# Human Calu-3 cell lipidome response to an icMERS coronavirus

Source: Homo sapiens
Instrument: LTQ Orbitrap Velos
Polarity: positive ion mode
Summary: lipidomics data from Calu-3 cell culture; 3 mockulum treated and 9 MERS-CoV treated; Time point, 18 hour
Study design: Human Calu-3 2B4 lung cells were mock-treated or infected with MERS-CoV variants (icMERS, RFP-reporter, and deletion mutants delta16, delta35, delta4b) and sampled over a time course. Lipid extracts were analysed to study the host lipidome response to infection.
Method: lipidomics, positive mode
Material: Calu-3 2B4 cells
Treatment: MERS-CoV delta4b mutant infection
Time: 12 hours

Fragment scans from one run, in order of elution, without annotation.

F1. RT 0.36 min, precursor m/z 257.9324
mz,intensity
59.029,11
82.090,14
99.018,16
116.883,21
151.018,20
158.192,10
168.186,22
170.115,11
173.130,8
182.988,19
185.056,10
193.951,9
196.969,30
197.954,14
198.973,12
201.141,10
211.886,9
213.211,22
214.067,22
215.105,23
225.053,15
240.186,100

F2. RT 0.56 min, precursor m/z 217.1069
mz,intensity
89.004,3
111.079,9
121.041,3
125.027,5
126.168,9
133.069,2
155.035,53
157.057,25
157.968,11
173.058,50
175.973,16
189.153,9
191.885,5
199.088,100

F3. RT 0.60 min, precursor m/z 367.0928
mz,intensity
83.021,6
159.093,5
164.983,9
181.003,6
185.027,5
224.139,7
227.083,8
233.223,7
249.193,11
282.897,6
287.127,7
307.176,5
308.148,17
309.025,100
321.368,6
322.895,16
325.041,4
332.322,10
340.085,67
340.957,7
349.201,37
358.335,7

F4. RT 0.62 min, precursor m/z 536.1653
mz,intensity
139.981,6
147.065,10
149.045,51
153.137,5
167.056,6
175.880,6
193.029,5
221.085,16
223.064,9
281.052,100
297.914,6
299.061,73
317.342,5
326.964,9
341.017,9
344.975,20
359.030,11
368.010,5
415.038,52
449.135,5

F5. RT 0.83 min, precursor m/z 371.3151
mz,intensity
71.039,6
110.922,8
128.958,64
146.984,26
194.994,7
241.103,62
259.130,100
268.220,11
286.888,6
289.149,6
311.144,12
312.325,7
313.216,7
327.162,6
329.077,7
329.988,6
336.231,8
344.971,6
345.935,6
353.207,42
354.153,7
355.135,19

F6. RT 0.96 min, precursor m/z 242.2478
mz,intensity
81.032,13
93.038,9
128.988,23
157.069,8
158.019,35
168.108,31
169.121,18
170.121,36
183.058,11
184.015,21
184.878,8
186.159,8
189.100,14
196.051,18
197.083,21
197.990,27
198.889,15
201.018,59
207.160,32
216.058,11
224.108,82
225.182,100

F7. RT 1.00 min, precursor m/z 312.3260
mz,intensity
113.104,12
152.052,8
180.199,16
182.199,35
200.190,9
211.997,9
226.918,11
237.110,12
239.201,10
240.056,8
250.012,26
252.978,26
254.248,9
266.254,12
270.117,12
271.241,26
277.221,47
283.273,14
284.325,27
286.034,10
294.266,100
295.252,97

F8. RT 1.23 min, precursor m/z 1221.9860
mz,intensity
878.389,25
1136.717,100
1187.309,18

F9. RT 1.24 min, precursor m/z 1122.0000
mz,intensity
587.036,76
733.965,40
768.078,35
1030.106,66
1036.731,18
1062.429,76
1076.367,96
1078.447,36
1103.134,52
1113.230,100

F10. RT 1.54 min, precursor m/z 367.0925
mz,intensity
164.987,2
175.084,4
223.121,3
233.270,7
245.304,3
269.119,10
273.200,2
283.304,5
301.344,3
307.152,6
309.082,100
321.297,8
323.006,3
325.167,11
340.139,28
342.057,2
346.714,3
349.241,56
350.291,3

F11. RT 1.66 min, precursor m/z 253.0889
mz,intensity
97.023,4
111.076,8
118.928,5
128.925,6
135.089,8
137.043,7
156.114,4
173.019,3
175.174,10
177.009,17
179.082,4
181.078,3
189.170,6
193.112,19
195.077,8
196.184,7
197.083,9
207.151,13
211.180,15
225.070,5
235.216,100
236.195,4

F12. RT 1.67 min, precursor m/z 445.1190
mz,intensity
128.907,6
341.066,4
351.765,2
359.853,3
360.904,3
363.047,13
385.078,4
401.252,4
402.048,3
403.242,4
418.978,7
427.118,15
429.155,100
437.229,4
438.181,4

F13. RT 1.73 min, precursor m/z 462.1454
mz,intensity
123.014,3
155.085,3
164.997,2
368.290,2
385.956,2
398.343,3
418.991,3
424.846,3
427.360,4
437.032,4
443.937,14
445.206,100
446.090,3
453.536,6

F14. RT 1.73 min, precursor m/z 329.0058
mz,intensity
128.866,3
153.069,3
175.035,13
177.027,14
181.189,2
187.092,5
199.031,3
209.197,17
227.276,4
235.096,5
244.001,4
251.046,60
253.072,100
254.207,7
255.175,5
269.155,3
270.170,4
286.835,3
294.201,4
303.208,7
311.081,21
312.225,7

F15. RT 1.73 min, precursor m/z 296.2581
mz,intensity
123.074,4
137.006,3
165.035,4
170.104,3
195.192,2
205.231,3
236.275,4
243.298,5
255.203,2
261.330,28
279.263,100

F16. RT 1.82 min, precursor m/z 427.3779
mz,intensity
110.928,9
128.999,24
146.990,3
185.056,13
203.185,8
269.190,100
269.915,3
287.284,20
315.363,23
328.912,3
343.208,4
366.927,3
374.460,2
399.279,2
400.408,3
409.004,11
410.263,4
418.897,3

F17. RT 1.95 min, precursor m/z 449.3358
mz,intensity
122.999,14
150.999,13
168.059,13
192.037,14
289.163,23
290.294,12
291.190,15
308.986,21
329.250,18
344.087,16
364.923,23
367.017,20
377.158,12
387.918,13
389.009,28
393.240,14
404.957,33
414.007,12
420.911,14
424.190,23
431.301,100
433.107,29

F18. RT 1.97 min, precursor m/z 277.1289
mz,intensity
121.003,7
123.033,16
132.885,9
148.956,10
165.132,7
166.876,18
177.182,37
179.056,19
193.186,21
197.190,8
199.137,10
203.083,100
205.201,15
217.066,26
219.036,22
232.922,40
235.151,11
241.199,53
249.233,11
254.903,10
259.122,60
260.254,21

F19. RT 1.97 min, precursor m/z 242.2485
mz,intensity
95.089,5
124.076,8
157.137,7
160.057,3
171.030,6
184.025,6
196.229,14
197.957,6
200.913,9
207.205,28
212.252,19
224.203,100
225.213,35

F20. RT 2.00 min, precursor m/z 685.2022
mz,intensity
341.036,15
342.040,34
355.291,14
356.123,14
429.307,60
430.230,100
444.358,7
481.442,5
500.994,6
545.147,11
571.105,6
602.802,6
613.497,5
621.885,23
624.891,4
625.991,11
626.950,7
640.882,7
658.795,9
664.026,4
667.192,7
668.074,15

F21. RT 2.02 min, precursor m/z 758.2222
mz,intensity
207.186,12
265.063,7
281.034,92
285.085,7
300.373,5
341.176,14
415.026,8
429.030,37
443.514,13
503.095,100
519.228,6
604.309,15
624.926,5
656.189,13
672.923,10
673.843,7
715.377,9
716.365,15
722.430,30
723.131,6
739.590,11
741.214,26

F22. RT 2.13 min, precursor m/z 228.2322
mz,intensity
88.105,5
150.125,12
152.111,9
153.135,5
164.951,7
168.177,21
170.095,20
171.092,3
173.170,11
185.035,5
192.831,11
196.013,13
200.191,5
211.211,100

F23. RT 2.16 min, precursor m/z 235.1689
mz,intensity
96.917,3
109.113,5
120.843,6
123.078,4
124.031,6
128.867,18
136.971,14
139.065,5
147.032,8
161.103,18
165.128,5
183.053,14
189.112,7
193.016,21
193.956,11
207.181,14
209.105,3
212.920,8
217.235,100
218.240,4

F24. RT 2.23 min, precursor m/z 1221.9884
mz,intensity
557.013,40
807.617,32
1068.642,100
1102.429,26

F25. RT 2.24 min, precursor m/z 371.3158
mz,intensity
110.989,8
128.999,50
146.970,26
212.997,3
225.119,4
239.121,4
241.176,27
257.961,4
259.130,100
260.085,4
268.324,13
283.235,12
299.002,7
315.120,3
327.174,6
328.893,9
330.018,4
343.265,7
344.955,6
353.049,42
354.040,11
355.152,20

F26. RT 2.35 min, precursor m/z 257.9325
mz,intensity
96.866,23
119.156,21
187.238,26
223.125,26
257.933,100

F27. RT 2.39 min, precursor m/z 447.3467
mz,intensity
85.031,22
99.011,23
141.128,68
148.921,22
184.854,3
262.867,7
289.230,100
307.125,59
327.391,7
343.062,16
358.276,4
362.979,3
364.984,4
385.002,5
386.983,17
403.217,8
403.944,5
406.778,3
428.812,9
429.424,25
430.362,25
431.211,62

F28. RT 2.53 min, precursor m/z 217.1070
mz,intensity
83.078,3
111.082,19
129.065,9
130.057,3
133.092,3
143.023,6
145.038,4
147.176,13
155.088,82
157.050,29
158.026,30
173.062,88
174.003,8
176.052,43
193.917,12
199.176,100
200.140,6

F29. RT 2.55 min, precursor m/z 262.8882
mz,intensity
142.939,45
164.921,100
245.226,2
262.888,11

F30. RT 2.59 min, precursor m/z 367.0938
mz,intensity
137.025,5
160.080,5
207.174,6
227.106,5
247.148,6
251.180,5
252.148,4
255.085,8
269.021,3
270.260,7
287.129,5
307.094,13
309.163,100
321.292,10
323.040,10
325.288,4
331.341,5
340.117,35
344.998,5
348.244,5
349.270,43
350.016,19

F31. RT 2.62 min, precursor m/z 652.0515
mz,intensity
338.174,3
369.144,4
449.038,100
549.344,2
554.218,3
563.987,3
587.013,3
592.261,2
609.026,3
616.010,3
626.375,11
634.449,16
635.565,25

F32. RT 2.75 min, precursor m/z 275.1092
mz,intensity
89.113,9
107.119,9
131.176,6
140.127,7
146.158,10
154.117,32
160.160,5
162.929,14
171.187,42
177.174,7
185.946,11
191.118,5
204.205,5
217.143,8
219.174,15
229.209,28
230.286,20
233.223,6
240.214,6
247.033,18
257.155,86
258.133,100

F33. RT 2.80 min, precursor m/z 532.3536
mz,intensity
319.109,4
375.172,100
431.234,87
487.297,30
532.356,5

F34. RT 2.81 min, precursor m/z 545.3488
mz,intensity
192.199,5
231.266,5
239.154,5
263.219,6
355.384,5
380.324,4
386.163,4
398.073,7
439.439,5
441.380,6
457.367,6
465.651,9
500.890,9
501.528,8
509.316,5
510.454,12
513.487,4
522.803,7
526.324,7
527.561,100
528.452,38
536.492,43

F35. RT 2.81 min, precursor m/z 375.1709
mz,intensity
263.047,100
319.109,89
375.172,21

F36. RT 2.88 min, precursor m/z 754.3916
mz,intensity
268.024,100
392.338,2
453.394,2
495.493,5
509.537,3
537.788,2
692.603,2
709.940,3
719.539,15
722.439,2
723.975,2
736.514,10
737.433,50
742.090,8

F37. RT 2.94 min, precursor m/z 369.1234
mz,intensity
91.054,5
116.033,6
116.071,9
160.043,53
161.046,30
162.039,100
176.071,9
202.033,6
203.082,6
208.097,9
217.064,17
218.068,15
219.059,42
220.043,5
221.046,6
222.037,15
234.059,8
235.062,4
236.052,7
319.092,4
336.109,9
337.103,27

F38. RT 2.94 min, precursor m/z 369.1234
mz,intensity
115.956,3
159.985,35
161.001,26
162.006,100
208.066,20
209.096,4
210.167,5
234.063,6
336.127,4
337.165,23
351.290,4

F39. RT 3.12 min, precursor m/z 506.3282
mz,intensity
97.064,3
99.044,3
110.013,3
121.100,3
123.082,2
131.070,3
133.086,10
151.014,3
151.076,3
154.116,2
175.802,2
177.113,3
272.931,3
320.113,4
325.074,3
375.173,11
376.175,70
377.178,100
431.232,3
432.238,25
433.241,88
489.304,38

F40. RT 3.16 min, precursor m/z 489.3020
mz,intensity
376.173,10
377.157,17
431.219,4
432.289,33
433.240,100
444.284,2
471.350,4
472.407,3
480.811,6

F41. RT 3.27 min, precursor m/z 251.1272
mz,intensity
123.081,2
128.954,10
149.060,40
163.109,2
193.084,13
205.122,69
233.117,100
251.125,78

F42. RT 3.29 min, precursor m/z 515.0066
mz,intensity
104.992,32
186.995,100
268.999,47

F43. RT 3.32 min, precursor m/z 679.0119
mz,intensity
309.283,11
410.434,16
413.328,21
467.873,19
486.394,23
487.442,16
493.017,13
539.084,12
545.846,31
559.438,12
604.700,16
617.415,12
618.722,26
619.870,27
620.776,63
621.552,100
635.012,18
643.495,33
650.364,59
661.482,95
662.534,25
667.468,41

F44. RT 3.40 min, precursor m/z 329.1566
mz,intensity
122.931,12
135.942,3
137.004,23
175.057,7
176.130,5
181.167,16
183.108,14
195.064,29
197.105,28
209.178,3
239.170,5
250.956,28
252.977,46
255.112,100
256.083,5
269.204,5
271.205,17
283.185,24
284.195,65
285.303,4
311.300,14
312.261,6

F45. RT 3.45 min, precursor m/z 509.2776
mz,intensity
145.066,13
152.131,15
238.215,14
322.173,16
343.846,35
380.102,22
385.921,13
407.244,15
419.957,17
425.062,48
448.444,20
451.057,66
453.294,65
454.270,60
465.071,64
487.677,38
488.960,31
490.041,22
491.063,100
492.321,43
493.159,26
500.098,38

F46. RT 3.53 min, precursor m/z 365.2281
mz,intensity
124.990,10
161.949,10
169.100,17
185.111,97
216.147,22
226.020,35
244.249,27
247.003,18
248.919,16
272.032,21
283.300,11
293.123,10
302.311,22
305.223,19
318.933,12
321.287,29
323.092,26
347.282,100
348.228,74

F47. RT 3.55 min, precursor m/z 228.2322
mz,intensity
84.090,5
95.031,4
104.999,8
115.146,3
116.020,8
119.058,8
127.960,5
136.149,30
140.132,17
154.111,8
156.043,11
164.959,9
170.118,38
175.184,3
182.112,6
186.196,5
192.206,15
193.105,11
193.983,5
200.195,6
210.219,58
211.209,100

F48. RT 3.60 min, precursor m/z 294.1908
mz,intensity
98.963,3
123.050,7
139.139,9
157.132,3
162.987,4
165.994,6
168.135,8
178.185,4
180.968,5
197.029,10
223.065,5
231.123,6
236.093,6
238.134,4
252.137,3
258.261,7
259.249,12
261.866,3
264.191,2
274.006,2
276.278,65
277.253,100

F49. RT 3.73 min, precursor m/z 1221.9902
mz,intensity
867.623,21
1000.638,69
1044.159,25
1065.716,27
1195.593,100
1204.293,25
1213.800,60

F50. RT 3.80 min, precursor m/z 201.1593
mz,intensity
56.086,3
58.060,10
74.047,100
102.002,15
111.055,7
112.043,5
123.093,15
128.027,3
138.100,71
145.115,5
153.058,12
156.107,53
168.121,27
171.110,66
173.146,13
183.128,31
184.124,11

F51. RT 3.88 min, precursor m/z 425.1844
mz,intensity
111.853,53
148.088,51
157.830,50
167.203,44
178.047,44
211.230,45
351.177,100
367.198,61

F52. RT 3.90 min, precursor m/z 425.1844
mz,intensity
166.158,4
219.135,4
239.259,6
253.075,4
263.306,4
279.156,6
293.079,4
294.089,4
295.186,4
307.086,6
322.251,4
323.195,5
337.272,5
340.143,4
351.234,5
365.197,23
366.216,7
367.148,100
385.077,10
389.252,13
407.263,33
416.720,8

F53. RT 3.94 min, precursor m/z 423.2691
mz,intensity
116.101,8
122.928,7
153.024,8
181.230,8
205.082,7
213.107,14
223.135,16
292.101,7
300.989,13
311.201,19
323.272,9
329.295,20
335.337,17
347.240,56
351.322,15
361.314,13
363.336,25
365.187,100
379.342,9
405.369,62
406.261,20
415.031,37

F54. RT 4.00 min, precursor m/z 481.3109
mz,intensity
98.987,10
123.073,12
157.063,39
181.162,8
215.093,16
295.092,13
349.223,13
353.329,20
367.769,12
369.306,54
387.285,49
397.223,8
405.270,87
421.104,16
423.337,55
435.511,7
449.077,7
458.991,12
463.296,32
464.311,54
465.003,20
472.900,100

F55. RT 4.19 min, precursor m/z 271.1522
mz,intensity
74.058,9
101.088,6
113.012,18
123.009,14
125.080,9
136.999,26
138.054,9
139.011,46
140.145,5
153.141,5
156.115,23
171.148,8
178.996,4
181.154,17
183.140,16
195.212,4
197.066,100
211.199,6
225.190,31
239.154,11
253.204,45
254.195,11

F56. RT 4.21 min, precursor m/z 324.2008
mz,intensity
105.038,72
114.923,63
127.838,75
142.154,80
184.231,78
205.078,74
266.146,77
267.122,100
305.337,74
307.153,83

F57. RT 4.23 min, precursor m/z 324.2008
mz,intensity
122.961,9
124.126,12
181.102,8
183.115,11
193.087,17
207.960,9
237.182,8
247.200,9
251.179,15
252.934,8
255.176,12
259.827,11
265.168,11
266.166,15
267.134,15
279.253,11
288.151,27
289.090,45
292.147,8
305.305,9
306.274,100
307.158,48

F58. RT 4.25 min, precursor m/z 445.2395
mz,intensity
123.019,6
136.928,13
180.970,35
182.980,9
195.013,59
196.991,7
237.124,11
239.133,12
253.112,56
255.159,10
311.155,27
313.138,58
327.215,6
341.179,5
353.247,7
355.238,7
371.200,100
385.268,34
387.333,9
427.275,8
429.031,29
437.060,5

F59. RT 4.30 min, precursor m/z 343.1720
mz,intensity
122.987,15
137.041,10
137.930,3
139.018,4
181.070,15
183.082,7
195.096,25
197.139,11
211.073,13
237.162,4
240.246,2
243.134,4
253.210,3
255.092,100
269.150,25
283.131,3
297.191,3
311.300,2
325.198,14
326.292,2

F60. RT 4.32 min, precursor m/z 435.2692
mz,intensity
128.099,9
162.926,16
248.040,10
267.216,14
283.024,10
294.160,12
295.149,56
296.133,12
323.052,33
324.963,14
329.196,23
350.300,9
359.303,14
372.235,16
377.274,39
379.236,14
389.370,31
400.357,9
404.771,9
417.375,100
418.288,59
426.823,12

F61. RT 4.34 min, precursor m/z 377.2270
mz,intensity
139.892,19
174.178,15
219.187,21
238.174,19
244.135,18
247.182,23
259.111,14
295.198,27
317.098,17
318.307,13
319.084,22
321.212,62
331.152,18
333.237,20
334.407,14
335.693,12
341.309,50
343.312,16
359.321,100
360.338,82
368.794,26
369.654,15

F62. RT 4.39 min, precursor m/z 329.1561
mz,intensity
94.995,2
123.001,12
137.002,26
138.057,3
139.035,7
165.041,3
181.072,20
183.064,27
195.076,22
197.103,56
211.132,5
237.128,3
239.120,5
251.044,3
253.054,5
255.119,100
269.188,14
271.199,2
311.240,7

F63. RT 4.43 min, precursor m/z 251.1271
mz,intensity
113.060,11
119.085,9
121.101,13
123.080,50
133.101,8
137.096,10
140.144,16
147.117,17
149.060,57
150.055,21
159.117,20
163.111,9
175.112,10
187.148,19
191.143,20
193.084,34
193.123,12
205.122,83
233.117,48
233.153,14
241.988,19
251.126,100
